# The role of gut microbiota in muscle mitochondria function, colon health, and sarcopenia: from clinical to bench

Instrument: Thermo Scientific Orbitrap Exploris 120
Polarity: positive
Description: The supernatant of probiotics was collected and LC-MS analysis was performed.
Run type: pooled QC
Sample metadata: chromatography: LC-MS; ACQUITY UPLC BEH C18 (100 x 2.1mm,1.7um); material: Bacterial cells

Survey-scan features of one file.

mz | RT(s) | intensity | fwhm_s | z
177.0 | 210 | 8.4e5 | 3 | -
211.0 | 210 | 6.1e5 | 5 | -
668.9 | 210 | 5.9e5 | 4 | -
386.2 | 210 | 5.4e5 | 3 | -
496.2 | 210 | 4.6e5 | 3 | -
193.1 | 210 | 4.4e5 | 3 | -
571.3 | 210 | 4.3e5 | 3 | -
125.0 | 211 | 2.7e6 | 3 | -
200.1 | 211 | 1.7e6 | 3 | -
304.2 | 211 | 1.6e6 | 4 | -
316.9 | 211 | 1.4e6 | 5 | -
252.1 | 211 | 1.0e6 | 5 | -
346.2 | 211 | 9.3e5 | 3 | -
598.3 | 211 | 9.3e5 | 4 | 1
368.2 | 211 | 7.4e5 | 2 | -
274.1 | 211 | 6.5e5 | 3 | -
219.1 | 211 | 6.3e5 | 3 | -
474.3 | 211 | 6.3e5 | 3 | -
389.2 | 211 | 4.1e6 | 2 | 1
305.1 | 211 | 3.2e6 | 5 | -
282.2 | 211 | 3.0e6 | 4 | -
265.1 | 211 | 2.8e6 | 7 | -
514.3 | 211 | 2.0e6 | 6 | 1
220.1 | 211 | 1.6e6 | 3 | -
327.1 | 211 | 1.4e6 | 3 | -
536.3 | 211 | 1.2e6 | 3 | -
234.9 | 211 | 1.1e6 | 3 | -
358.2 | 211 | 9.0e5 | 3 | -
274.9 | 211 | 8.0e5 | 3 | -
310.2 | 211 | 7.2e5 | 3 | -
203.1 | 211 | 6.9e5 | 5 | -
284.1 | 211 | 6.0e5 | 3 | -
103.0 | 211 | 5.7e5 | 3 | -
584.2 | 211 | 5.5e5 | 5 | -
380.1 | 211 | 5.3e5 | 3 | -
668.4 | 212 | 4.8e6 | 4 | 1
690.3 | 212 | 3.1e6 | 4 | 1
197.1 | 212 | 1.8e6 | 5 | -
332.2 | 212 | 1.4e6 | 3 | -
198.1 | 212 | 1.0e6 | 5 | -
712.3 | 212 | 7.5e5 | 3 | 1
525.2 | 212 | 5.5e5 | 5 | -
585.3 | 213 | 4.5e6 | 3 | 1
227.1 | 213 | 3.6e6 | 3 | -
371.2 | 213 | 2.9e6 | 3 | -
607.3 | 213 | 1.9e6 | 3 | 1
463.3 | 213 | 1.5e6 | 3 | 1
249.1 | 213 | 1.1e6 | 4 | -
417.1 | 213 | 1.0e6 | 3 | 1
296.2 | 213 | 8.8e5 | 3 | -
393.2 | 213 | 4.3e5 | 4 | -
1030.5 | 213 | 6.1e6 | 3 | 1
1008.6 | 213 | 5.2e6 | 3 | 1
395.2 | 213 | 4.8e6 | 3 | 1
243.1 | 213 | 4.4e6 | 4 | -
234.1 | 213 | 3.3e6 | 3 | -
256.1 | 213 | 2.2e6 | 4 | -
175.1 | 213 | 1.6e6 | 6 | -
1052.5 | 213 | 1.2e6 | 3 | 1
354.2 | 213 | 9.6e5 | 6 | -
537.8 | 213 | 8.1e5 | 3 | -
352.2 | 213 | 6.4e5 | 3 | -
269.1 | 213 | 6.3e5 | 5 | -
181.1 | 213 | 5.0e5 | 4 | -
971.0 | 213 | 4.6e5 | 3 | -
430.2 | 214 | 2.8e6 | 3 | 1
292.2 | 214 | 2.6e6 | 3 | 1
848.4 | 214 | 2.3e6 | 3 | 1
314.1 | 214 | 2.2e6 | 5 | -
836.9 | 214 | 2.2e6 | 3 | 1
583.3 | 214 | 1.9e6 | 3 | -
144.1 | 214 | 1.7e6 | 3 | -
1066.1 | 214 | 1.5e6 | 3 | 1
859.4 | 214 | 1.4e6 | 3 | 1
1065.6 | 214 | 1.3e6 | 3 | 1
858.9 | 214 | 1.3e6 | 3 | 1
359.2 | 214 | 1.1e6 | 3 | -
559.3 | 214 | 1.0e6 | 3 | -
1055.1 | 214 | 1.0e6 | 3 | 1
549.2 | 214 | 9.9e5 | 3 | -
388.2 | 214 | 9.7e5 | 6 | -
1054.6 | 214 | 7.8e5 | 3 | 1
223.1 | 214 | 7.4e5 | 3 | 1
452.2 | 214 | 6.7e5 | 3 | 1
1077.1 | 214 | 6.7e5 | 4 | 1
662.3 | 214 | 6.2e5 | 4 | -
527.2 | 214 | 5.6e5 | 3 | -
1076.6 | 214 | 5.6e5 | 4 | 1
497.3 | 214 | 5.5e5 | 8 | -
869.9 | 214 | 5.0e5 | 3 | -
419.2 | 214 | 4.7e5 | 16 | -
182.1 | 215 | 6.6e6 | 3 | 1
561.3 | 215 | 3.8e6 | 3 | 1
76.0 | 215 | 3.5e6 | 3 | -
847.9 | 215 | 2.5e6 | 3 | 1
837.4 | 215 | 1.7e6 | 3 | 1
826.0 | 215 | 1.5e6 | 3 | 1
375.2 | 215 | 1.4e6 | 3 | -
826.5 | 215 | 1.2e6 | 3 | 1
323.1 | 215 | 1.1e6 | 3 | -
